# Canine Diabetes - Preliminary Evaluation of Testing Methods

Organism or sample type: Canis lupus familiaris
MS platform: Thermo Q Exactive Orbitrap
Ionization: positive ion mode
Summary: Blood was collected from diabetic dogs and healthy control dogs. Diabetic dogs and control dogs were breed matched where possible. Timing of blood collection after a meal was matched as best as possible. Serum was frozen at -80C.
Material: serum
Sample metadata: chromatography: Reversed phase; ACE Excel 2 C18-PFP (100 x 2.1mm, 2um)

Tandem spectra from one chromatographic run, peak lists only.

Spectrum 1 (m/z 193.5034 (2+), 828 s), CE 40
strong (>30%): 155.9745 102.9483 125.9640 135.0438 143.9747
medium (5-30%): 58.0655 120.9588 178.9911 84.9378 107.0495 156.9749 262.0004 142.9668 80.9437 203.6742 141.9591 54.9728 63.5243

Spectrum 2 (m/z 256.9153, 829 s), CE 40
strong (>30%): 253.2877 71.0014 111.6163 51.4339 104.8355 129.9295 56.1480

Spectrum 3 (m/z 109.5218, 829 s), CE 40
strong (>30%): 87.0040 96.0094
medium (5-30%): 74.9976 84.0027 71.9402 86.0065 98.0134
weak (<5%): 77.9989 72.9370 90.9477

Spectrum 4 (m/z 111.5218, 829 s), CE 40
strong (>30%): 97.0097 88.0040 98.0068
medium (5-30%): 89.0018 106.0147

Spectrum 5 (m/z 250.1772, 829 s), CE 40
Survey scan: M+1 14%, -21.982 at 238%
strong (>30%): 92.0831 177.0303 215.8075 233.0771 75.9368 140.0260

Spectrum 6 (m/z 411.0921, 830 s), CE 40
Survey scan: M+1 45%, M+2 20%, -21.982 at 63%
strong (>30%): 411.0905
medium (5-30%): 86.0964 56.9651 270.9221 344.2929

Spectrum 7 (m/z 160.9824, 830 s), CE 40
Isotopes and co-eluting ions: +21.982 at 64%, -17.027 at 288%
strong (>30%): 95.9311 87.3379 97.7386 78.9305 131.4656 100.4205 89.4020 55.3814 127.5480 77.2126

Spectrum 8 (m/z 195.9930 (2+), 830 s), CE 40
strong (>30%): 155.9742 95.0491 149.9613 102.9479 125.9637 68.9428 51.9403 143.9747 178.9909
medium (5-30%): 84.9375 126.9723 85.9454 72.9370 131.9503 167.9720 119.9511 131.9741 144.9826

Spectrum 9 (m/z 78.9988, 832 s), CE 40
strong (>30%): 52.0185 60.0447
medium (5-30%): 57.8568 61.4788

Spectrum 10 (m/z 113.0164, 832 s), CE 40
strong (>30%): 98.0073 99.0057
medium (5-30%): 89.0021 73.9651 68.0496

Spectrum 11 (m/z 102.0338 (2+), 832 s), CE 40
strong (>30%): 60.0447
medium (5-30%): 59.0606 61.0397 56.9651
weak (<5%): 61.0480 76.5152

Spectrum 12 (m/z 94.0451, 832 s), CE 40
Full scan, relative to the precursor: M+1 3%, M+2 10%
strong (>30%): 71.0291 80.0342
medium (5-30%): 54.0341 72.0278

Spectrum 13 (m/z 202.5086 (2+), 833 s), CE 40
strong (>30%): 352.6026 155.9751 155.8520 192.7477 158.1824 69.6071 50.3928

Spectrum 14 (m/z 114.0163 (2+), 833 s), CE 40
strong (>30%): 71.0291 99.0061 80.0343 100.0060 90.0007 91.0008
medium (5-30%): 121.9662 82.5371 119.9573 121.9573 91.9999 137.9675 59.5213 62.9294 74.0602 91.5421 123.9643 102.5091

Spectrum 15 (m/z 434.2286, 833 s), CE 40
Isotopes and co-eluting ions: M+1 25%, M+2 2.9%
strong (>30%): 77.0418 91.0576 93.0367 79.0209
medium (5-30%): 61.0106 75.0262 59.0315 411.2114 105.0730 73.0468 95.0161

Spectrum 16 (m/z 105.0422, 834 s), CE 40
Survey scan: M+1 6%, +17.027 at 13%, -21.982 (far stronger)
strong (>30%): 105.0448 64.0159
medium (5-30%): 60.0810 58.0655

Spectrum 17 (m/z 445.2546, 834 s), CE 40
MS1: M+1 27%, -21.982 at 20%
strong (>30%): 445.2581
medium (5-30%): 91.0575 359.0284 167.0549 425.1765
weak (<5%): 106.0922

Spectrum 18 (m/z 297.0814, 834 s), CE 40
strong (>30%): 115.9642 233.8985 228.8952 92.0763 283.0292 266.9985 210.8834 251.9096 133.9750 225.8851 190.0727 166.2113

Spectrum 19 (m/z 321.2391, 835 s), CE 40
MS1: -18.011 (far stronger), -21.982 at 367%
strong (>30%): 321.2398 57.0702 99.0219 292.9764 301.3078

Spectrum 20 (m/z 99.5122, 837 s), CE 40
strong (>30%): 83.0128 72.0443 57.0449 55.0543

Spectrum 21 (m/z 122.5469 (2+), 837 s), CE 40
strong (>30%): 88.0232 56.9651 79.0179 76.5151
medium (5-30%): 67.5100 99.5310 97.0286 90.5259 58.5047 85.5206 70.0127
weak (<5%): 88.5249

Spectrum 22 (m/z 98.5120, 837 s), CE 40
strong (>30%): 57.0451
medium (5-30%): 56.0497 57.0531 56.9521

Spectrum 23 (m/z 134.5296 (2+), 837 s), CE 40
strong (>30%): 99.0060 90.0008 100.0058 91.0006
medium (5-30%): 119.9573 101.5086 137.9673 102.5084 108.0113 110.5137 120.9652 121.9566 109.0110 111.5136 99.5074 139.9673 122.9648
weak (<5%): 113.0166

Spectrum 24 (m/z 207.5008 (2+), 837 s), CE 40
strong (>30%): 84.9597
medium (5-30%): 102.9703 143.9971 120.9808 68.9429 115.9638

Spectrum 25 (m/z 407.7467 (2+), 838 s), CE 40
strong (>30%): 86.0967 184.0732 478.3269 124.9998
medium (5-30%): 174.9903 163.0153 264.2677 479.3351 140.9849 57.0702 124.3829 793.3095 335.1662 65.9975 311.5791 129.2308 215.4714 143.0013

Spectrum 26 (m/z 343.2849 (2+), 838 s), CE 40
strong (>30%): 184.0733 86.0966
medium (5-30%): 264.2693 124.9997 82.0651 262.2521 57.0702 60.0812 265.2725
weak (<5%): 274.9028 230.7824 104.1068 481.5208 69.0700 219.9777 78.7126 72.8396 110.2488

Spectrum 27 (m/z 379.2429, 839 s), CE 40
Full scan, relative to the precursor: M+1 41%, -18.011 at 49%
strong (>30%): 184.0735 57.6451 281.5188 101.2773 66.0596 123.7714

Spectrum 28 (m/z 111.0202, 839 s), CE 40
strong (>30%): 97.0095 88.0040
medium (5-30%): 87.0040 98.0073 106.0146 89.0021 96.0091 107.0124

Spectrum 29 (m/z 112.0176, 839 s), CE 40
strong (>30%): 97.0095 98.0071 88.0041 89.0021

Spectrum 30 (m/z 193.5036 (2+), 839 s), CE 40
strong (>30%): 155.9739 102.9480 125.9640 135.0439 143.9748 84.9378
medium (5-30%): 114.9483 178.9910 103.9482 58.0653 279.6953 120.9586 104.8476 122.3303 196.0069
